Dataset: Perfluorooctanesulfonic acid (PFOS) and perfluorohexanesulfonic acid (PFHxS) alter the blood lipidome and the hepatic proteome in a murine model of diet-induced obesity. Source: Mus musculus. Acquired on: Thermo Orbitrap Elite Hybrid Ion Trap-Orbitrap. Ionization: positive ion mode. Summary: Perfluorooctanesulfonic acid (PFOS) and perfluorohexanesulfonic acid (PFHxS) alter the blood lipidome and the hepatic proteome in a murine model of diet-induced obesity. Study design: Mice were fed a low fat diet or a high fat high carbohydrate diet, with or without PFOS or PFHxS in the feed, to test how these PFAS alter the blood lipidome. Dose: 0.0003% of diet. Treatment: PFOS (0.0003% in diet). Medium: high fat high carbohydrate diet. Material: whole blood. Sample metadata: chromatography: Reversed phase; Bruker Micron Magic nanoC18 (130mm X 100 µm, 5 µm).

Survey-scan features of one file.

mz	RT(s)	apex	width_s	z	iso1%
406.172	3162	1.3e3	70	-	-
489.111	3165	1.8e4	40	1	17
478.329	3165	1.4e4	62	-	-
377.091	3165	7.5e3	46	-	-
369.141	3165	3.1e3	55	-	-
912.144	3165	2.2e3	82	1	73
410.168	3165	1.7e3	43	-	-
383.156	3165	1.3e3	50	-	-
353.267	3165	1.2e3	50	-	-
507.121	3169	2.8e3	65	-	-
625.084	3169	2.3e3	42	-	-
367.882	3169	1.2e3	42	-	-
481.262	3169	1.0e3	43	-	-
526.328	3171	2.0e4	31	1	27
495.128	3171	7.8e3	51	1	20
459.906	3171	5.7e3	53	-	-
351.131	3171	3.2e3	62	-	-
477.917	3171	1.6e3	79	-	-
567.323	3171	1.6e3	34	-	-
408.909	3171	1.6e3	47	-	-
530.137	3171	1.3e3	34	-	-
388.197	3171	1.1e3	64	-	-
479.186	3171	1.0e3	42	-	-
418.880	3173	8.1e3	55	-	-
436.890	3173	5.1e3	51	-	-
465.083	3173	1.2e3	78	-	-
762.597	3177	2.9e3	58	-	-
696.277	3177	1.3e3	35	-	-
397.172	3177	1.0e3	38	-	-
655.314	3179	2.9e3	127	-	-
361.032	3182	1.3e3	55	-	-
359.240	3182	1.2e3	82	-	-
433.088	3184	6.1e3	18	-	-
424.897	3184	3.5e3	75	-	-
543.324	3184	1.7e3	46	-	-
522.346	3184	1.4e3	53	-	-
708.540	3184	1.0e3	75	-	-
783.224	3184	9.7e2	47	-	-
622.370	3184	9.7e2	67	-	-
502.329	3187	2.1e4	30	1	24
414.270	3187	1.6e3	62	-	-
522.355	3187	1.5e3	103	-	-
554.854	3187	1.5e3	47	-	-
616.180	3187	1.3e3	20	-	-
494.931	3187	1.2e3	55	-	-
452.076	3187	1.1e3	48	-	-
441.297	3191	1.5e3	64	-	-
426.291	3191	1.0e3	37	-	-
581.284	3191	9.5e2	40	-	-
650.438	3191	9.5e2	70	-	-
449.149	3195	7.4e3	24	1	16
873.200	3195	3.5e3	85	-	-
570.354	3195	1.7e3	84	-	-
500.933	3195	1.2e3	128	-	-
666.210	3195	1.1e3	52	-	-
729.159	3197	2.8e3	85	1	44
581.120	3197	1.9e3	107	-	-
454.901	3197	1.2e3	122	-	-
792.245	3197	1.1e3	97	-	-
805.263	3197	1.0e3	82	1	79
1223.343	3197	1.0e3	37	-	-
472.134	3199	2.3e3	26	-	-
601.089	3199	1.7e3	35	-	-
761.203	3199	1.6e3	61	-	-
434.087	3199	1.4e3	20	-	-
774.564	3199	9.8e2	84	-	-
765.178	3201	1.1e3	112	-	-
493.113	3201	1.0e3	21	-	-
655.121	3201	1.0e3	56	-	-
425.288	3206	4.6e3	18	-	-
528.344	3206	3.4e3	17	1	35
418.880	3206	3.2e3	15	-	-
358.071	3206	2.7e3	18	-	-
791.246	3206	1.6e3	61	-	-
623.316	3206	1.4e3	70	-	-
437.193	3206	1.3e3	77	-	-
599.253	3206	1.2e3	85	-	-
656.317	3206	1.2e3	92	-	-
597.158	3206	1.1e3	37	-	-
357.072	3208	1.0e4	20	-	-
546.355	3208	9.2e3	55	1	29
762.600	3208	2.4e3	31	-	-
666.397	3208	1.2e3	45	-	-
507.109	3208	1.2e3	43	-	-
800.159	3211	1.2e3	88	-	-
855.514	3211	1.0e3	76	-	-
1220.344	3214	1.1e3	65	-	-
728.162	3215	7.7e3	84	-	-
852.248	3215	2.9e3	75	-	-
1002.285	3215	1.7e3	72	1	53
1072.306	3215	1.5e3	70	-	-
999.288	3218	7.4e3	69	1	78
686.182	3222	2.5e3	60	1	60
1148.324	3222	2.5e3	85	1	63
836.198	3222	2.0e3	69	1	83
853.248	3222	1.6e3	39	1	38
1221.344	3222	1.4e3	85	1	97
523.114	3222	9.8e2	83	-	-
431.091	3224	6.9e3	15	-	-
850.250	3224	4.9e3	72	1	64
1146.324	3224	2.7e3	78	-	-
760.201	3224	1.8e3	54	-	-
435.308	3224	1.7e3	111	-	-
1005.242	3224	1.3e3	90	1	55
802.160	3224	1.1e3	62	1	42
998.287	3227	7.8e3	67	-	-
702.213	3227	3.3e3	68	1	56
806.206	3227	1.8e3	45	1	74
1073.306	3227	1.5e3	86	1	79
799.181	3227	1.2e3	14	-	-
727.143	3228	3.7e3	72	-	-
730.141	3228	9.5e2	56	-	-
1147.325	3230	2.7e3	78	-	-
546.282	3230	1.1e3	80	-	-
728.144	3240	2.2e3	66	-	-
391.284	3247	9.9e2	78	-	-
428.891	3248	1.4e3	10	-	-
780.193	3254	1.9e3	33	-	-
808.186	3254	1.8e3	57	1	62
729.141	3254	1.7e3	86	-	-
785.146	3254	1.6e3	46	1	76
813.141	3254	1.5e3	21	1	68
713.109	3254	1.1e3	32	-	-
838.160	3260	9.8e2	30	1	51
729.123	3265	2.3e3	52	-	-
713.091	3268	3.6e3	38	1	58
843.115	3268	1.0e3	58	-	-
697.060	3270	2.0e3	36	-	-
787.125	3273	1.7e3	52	-	-
810.165	3274	1.7e3	52	-	-
683.008	3274	1.1e3	40	-	-
699.057	3277	1.1e3	37	-	-
730.123	3279	1.3e3	61	-	-
430.888	3282	3.1e3	12	-	-
432.885	3282	2.2e3	12	-	-
789.105	3292	1.8e3	34	-	-
